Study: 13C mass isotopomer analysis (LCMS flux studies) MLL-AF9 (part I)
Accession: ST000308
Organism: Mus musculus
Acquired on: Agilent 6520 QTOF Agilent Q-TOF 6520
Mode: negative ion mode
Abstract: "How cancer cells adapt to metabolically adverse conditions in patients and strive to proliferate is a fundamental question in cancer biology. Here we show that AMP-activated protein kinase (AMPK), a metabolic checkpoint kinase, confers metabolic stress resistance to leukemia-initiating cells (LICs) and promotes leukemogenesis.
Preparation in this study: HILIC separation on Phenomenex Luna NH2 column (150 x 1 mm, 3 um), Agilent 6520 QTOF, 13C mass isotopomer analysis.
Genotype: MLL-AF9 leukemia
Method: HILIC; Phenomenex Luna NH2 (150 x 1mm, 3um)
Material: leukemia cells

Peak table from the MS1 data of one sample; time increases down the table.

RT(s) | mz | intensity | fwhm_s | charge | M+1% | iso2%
862 | 229.087 | 3.4e3 | 6 | - | - | -
862 | 346.160 | 3.3e3 | 8 | - | - | -
862 | 243.098 | 2.8e3 | 5 | - | - | -
862 | 78.958 | 2.6e3 | 15 | - | - | -
862 | 316.149 | 2.3e3 | 9 | - | - | -
862 | 130.086 | 1.7e3 | 11 | - | - | -
862 | 217.988 | 1.7e3 | 7 | - | - | -
862 | 114.055 | 1.6e3 | 7 | - | - | -
862 | 304.062 | 1.4e3 | 44 | - | - | -
863 | 332.143 | 3.9e3 | 8 | - | - | -
863 | 359.155 | 3.8e3 | 7 | - | - | -
863 | 373.171 | 3.6e3 | 5 | - | - | -
863 | 544.237 | 2.3e3 | 9 | - | - | -
863 | 406.158 | 2.0e3 | 21 | - | - | -
863 | 502.225 | 2.0e3 | 11 | - | - | -
863 | 403.181 | 1.4e3 | 8 | - | - | -
863 | 326.149 | 1.2e3 | 6 | - | - | -
864 | 356.049 | 4.6e3 | 18 | 1 | 16 | -
864 | 1085.550 | 4.4e3 | 9 | 2 | 120 | -
864 | 465.164 | 2.8e3 | 20 | - | - | -
864 | 239.056 | 2.0e3 | 6 | - | - | -
864 | 760.295 | 1.8e3 | 11 | - | - | -
864 | 1114.063 | 1.6e3 | 9 | 2 | 115 | -
864 | 766.329 | 1.6e3 | 8 | - | - | -
864 | 310.094 | 1.4e3 | 7 | - | - | -
865 | 319.086 | 5.4e3 | 8 | - | - | -
865 | 392.144 | 3.8e3 | 7 | 1 | 33 | -
865 | 320.080 | 2.4e3 | 9 | - | - | -
865 | 240.098 | 2.2e3 | 10 | - | - | -
865 | 275.100 | 1.8e3 | 14 | - | - | -
865 | 287.126 | 1.7e3 | 6 | - | - | -
865 | 374.157 | 1.6e3 | 8 | - | - | -
865 | 431.185 | 1.5e3 | 10 | - | - | -
865 | 357.145 | 1.3e3 | 5 | - | - | -
866 | 288.117 | 3.4e3 | 9 | - | - | -
866 | 373.167 | 2.5e3 | 4 | - | - | -
866 | 285.099 | 1.8e3 | 48 | - | - | -
866 | 305.088 | 1.7e3 | 10 | - | - | -
866 | 243.153 | 1.5e3 | 13 | - | - | -
866 | 327.031 | 1.4e3 | 11 | - | - | -
866 | 382.172 | 1.4e3 | 8 | - | - | -
867 | 401.173 | 2.3e3 | 8 | - | - | -
867 | 617.239 | 2.0e3 | 39 | - | - | -
867 | 213.086 | 1.8e3 | 9 | - | - | -
867 | 278.088 | 1.7e3 | 9 | - | - | -
867 | 116.072 | 1.2e3 | 16 | - | - | -
868 | 286.911 | 2.5e3 | 19 | - | - | -
868 | 271.156 | 1.8e3 | 17 | - | - | -
868 | 470.253 | 1.4e3 | 63 | - | - | -
868 | 196.108 | 1.3e3 | 17 | - | - | -
869 | 358.128 | 3.8e3 | 6 | - | - | -
869 | 210.931 | 2.7e3 | 21 | - | - | -
869 | 225.043 | 1.8e3 | 10 | - | - | -
869 | 286.106 | 1.8e3 | 14 | - | - | -
870 | 289.099 | 3.5e3 | 9 | - | - | -
870 | 372.141 | 2.4e3 | 8 | - | - | -
870 | 347.120 | 1.7e3 | 7 | - | - | -
871 | 185.057 | 3.6e3 | 9 | - | - | -
871 | 337.087 | 3.4e3 | 7 | - | - | -
871 | 124.006 | 1.7e3 | 6 | - | - | -
871 | 444.137 | 1.6e3 | 10 | - | - | -
871 | 331.118 | 1.3e3 | 12 | - | - | -
872 | 215.127 | 3.2e3 | 10 | - | - | -
872 | 325.032 | 2.8e3 | 22 | - | - | -
872 | 127.051 | 2.2e3 | 13 | - | - | -
872 | 211.030 | 2.1e3 | 9 | - | - | -
872 | 157.086 | 2.0e3 | 8 | - | - | -
872 | 259.921 | 1.8e3 | 36 | - | - | -
872 | 285.096 | 1.7e3 | 11 | - | - | -
872 | 174.953 | 1.6e3 | 21 | - | - | -
872 | 129.094 | 1.5e3 | 13 | - | - | -
872 | 290.095 | 1.4e3 | 10 | - | - | -
873 | 399.047 | 3.9e3 | 7 | 1 | 23 | -
873 | 315.042 | 3.8e3 | 9 | - | - | -
873 | 679.150 | 3.1e3 | 6 | 1 | 24 | -
873 | 201.110 | 2.3e3 | 8 | - | - | -
873 | 159.076 | 2.1e3 | 6 | - | - | -
873 | 727.272 | 1.6e3 | 7 | - | - | -
873 | 234.922 | 1.5e3 | 11 | - | - | -
873 | 788.334 | 1.4e3 | 8 | 2 | 90 | -
873 | 211.077 | 1.4e3 | 7 | - | - | -
874 | 275.091 | 6.1e3 | 7 | - | - | -
874 | 407.148 | 2.4e3 | 7 | - | - | -
874 | 276.086 | 1.5e3 | 14 | - | - | -
874 | 314.903 | 1.2e3 | 11 | - | - | -
874 | 393.138 | 1.2e3 | 8 | - | - | -
875 | 144.065 | 6.1e3 | 8 | - | - | -
875 | 359.122 | 2.5e3 | 7 | - | - | -
875 | 947.366 | 1.7e3 | 7 | 1 | 53 | -
876 | 224.023 | 4.4e3 | 12 | - | - | -
876 | 146.045 | 3.2e3 | 10 | - | - | -
876 | 170.046 | 3.2e3 | 7 | - | - | -
876 | 246.071 | 3.0e3 | 8 | - | - | -
876 | 234.077 | 1.8e3 | 7 | - | - | -
876 | 436.165 | 1.2e3 | 6 | 1 | 39 | -
877 | 145.096 | 4.5e3 | 24 | - | - | -
877 | 200.055 | 2.8e3 | 6 | - | - | -
877 | 126.055 | 1.5e3 | 8 | - | - | -
877 | 125.096 | 1.2e3 | 8 | - | - | -
878 | 114.019 | 4.3e3 | 7 | - | - | -
878 | 423.149 | 1.8e3 | 9 | - | - | -
878 | 171.135 | 1.3e3 | 8 | - | - | -
879 | 422.155 | 4.6e3 | 7 | - | - | -
879 | 88.040 | 4.2e3 | 7 | - | - | -
879 | 156.029 | 4.0e3 | 7 | - | - | -
879 | 173.090 | 4.0e3 | 5 | - | - | -
879 | 132.031 | 2.0e3 | 9 | - | - | -
879 | 159.068 | 2.0e3 | 6 | - | - | -
881 | 101.023 | 1.7e3 | 6 | - | - | -
881 | 487.280 | 1.6e3 | 39 | - | - | -
881 | 635.242 | 1.6e3 | 42 | - | - | -
881 | 188.983 | 1.4e3 | 8 | - | - | -
882 | 207.068 | 3.0e3 | 245 | - | - | -
882 | 168.984 | 2.3e3 | 6 | - | - | -
882 | 68.050 | 2.0e3 | 6 | - | - | -
882 | 283.102 | 1.2e3 | 6 | - | - | -
884 | 323.007 | 4.9e3 | 6 | 1 | 17 | -
884 | 235.990 | 4.2e3 | 13 | - | - | -
884 | 400.983 | 1.2e3 | 4 | - | - | -
885 | 241.142 | 5.1e3 | 12 | 1 | 19 | -
885 | 73.029 | 5.0e3 | 8 | - | - | -
885 | 332.125 | 1.2e3 | 11 | - | - | -
886 | 309.105 | 5.1e3 | 4 | - | - | -
887 | 272.091 | 2.9e3 | 9 | - | - | -
888 | 159.010 | 5.3e3 | 11 | - | - | -
888 | 87.009 | 1.8e3 | 13 | - | - | -
888 | 273.022 | 1.5e3 | 6 | - | - | -
889 | 227.127 | 1.8e3 | 9 | - | - | -
889 | 285.100 | 1.3e3 | 9 | - | - | -
890 | 290.981 | 3.4e3 | 10 | - | - | -
890 | 190.971 | 3.4e3 | 11 | - | - | -
890 | 192.976 | 2.3e3 | 12 | - | - | -
890 | 158.012 | 1.5e3 | 12 | - | - | -
891 | 154.993 | 2.0e3 | 9 | - | - | -
891 | 462.077 | 1.3e3 | 13 | - | - | -
893 | 72.992 | 1.3e3 | 11 | - | - | -
894 | 322.044 | 5.6e3 | 9 | - | - | -
894 | 671.098 | 2.3e3 | 9 | 1 | 29 | 39
894 | 323.055 | 1.5e3 | 11 | - | - | -
894 | 635.123 | 1.4e3 | 6 | 1 | 44 | -
895 | 325.074 | 2.0e3 | 6 | - | - | -
895 | 195.811 | 1.5e3 | 18 | - | - | -
896 | 572.079 | 3.9e3 | 9 | 1 | 26 | -
896 | 542.068 | 2.1e3 | 11 | - | - | -
896 | 162.838 | 1.3e3 | 19 | - | - | -
897 | 353.071 | 1.7e3 | 12 | - | - | -
897 | 547.164 | 1.2e3 | 9 | 1 | 42 | -
899 | 281.027 | 3.6e3 | 8 | - | - | -
899 | 465.159 | 1.4e3 | 13 | - | - | -
899 | 290.086 | 1.4e3 | 8 | - | - | -
900 | 223.027 | 5.1e3 | 8 | 1 | 11 | -
900 | 186.977 | 3.5e3 | 8 | - | - | -
900 | 151.001 | 2.4e3 | 8 | - | - | -
900 | 195.809 | 1.4e3 | 31 | - | - | -
900 | 132.030 | 1.4e3 | 6 | - | - | -
900 | 187.096 | 1.2e3 | 30 | - | - | -
901 | 208.936 | 3.8e3 | 9 | - | - | -
901 | 295.093 | 3.3e3 | 6 | - | - | -
901 | 210.932 | 2.1e3 | 8 | - | - | -
901 | 220.030 | 1.9e3 | 7 | - | - | -
901 | 454.111 | 1.9e3 | 8 | - | - | -
901 | 519.108 | 1.8e3 | 11 | 1 | 37 | 56
901 | 142.049 | 1.5e3 | 11 | - | - | -
901 | 163.025 | 1.4e3 | 5 | - | - | -
902 | 348.085 | 4.2e3 | 8 | - | - | -
902 | 330.919 | 2.4e3 | 17 | 1 | 31 | 40
902 | 383.087 | 1.4e3 | 6 | - | - | -
903 | 312.907 | 1.9e3 | 10 | - | - | -
903 | 313.968 | 1.8e3 | 13 | - | - | -
903 | 291.084 | 1.7e3 | 6 | - | - | -
904 | 686.022 | 3.4e3 | 9 | - | - | -
904 | 917.827 | 2.6e3 | 10 | 3 | 157 | -
904 | 197.808 | 1.8e3 | 7 | - | - | -
904 | 285.099 | 1.6e3 | 88 | - | - | -
904 | 688.013 | 1.5e3 | 9 | - | - | -
904 | 701.987 | 1.3e3 | 9 | - | - | -
905 | 494.046 | 5.1e3 | 8 | 1 | 17 | -
905 | 607.291 | 4.9e3 | 7 | - | - | -
905 | 614.121 | 4.7e3 | 4 | - | - | -
905 | 762.027 | 3.1e3 | 5 | - | - | -
905 | 362.004 | 2.8e3 | 8 | - | - | -
905 | 686.138 | 1.8e3 | 20 | - | - | -
905 | 271.156 | 1.4e3 | 11 | - | - | -
905 | 173.956 | 1.2e3 | 19 | - | - | -
906 | 710.047 | 5.0e3 | 8 | 1 | 32 | 12
906 | 198.999 | 2.5e3 | 6 | - | - | -
906 | 276.977 | 2.4e3 | 7 | - | - | -
906 | 788.024 | 2.4e3 | 6 | 1 | 35 | -
906 | 806.128 | 1.9e3 | 7 | 1 | 27 | -
906 | 158.925 | 1.4e3 | 9 | - | - | -
906 | 709.051 | 1.2e3 | 8 | - | - | -
907 | 213.016 | 3.5e3 | 5 | - | - | -
907 | 122.906 | 3.1e3 | 4 | - | - | -
907 | 402.993 | 3.0e3 | 11 | - | - | -
907 | 305.040 | 2.3e3 | 9 | - | - | -
907 | 391.572 | 1.3e3 | 7 | 2 | 46 | -
908 | 588.040 | 4.1e3 | 7 | 1 | 26 | -
908 | 1172.129 | 3.5e3 | 5 | 1 | 35 | -
908 | 726.021 | 3.0e3 | 5 | - | - | -
908 | 195.010 | 2.1e3 | 9 | - | - | -
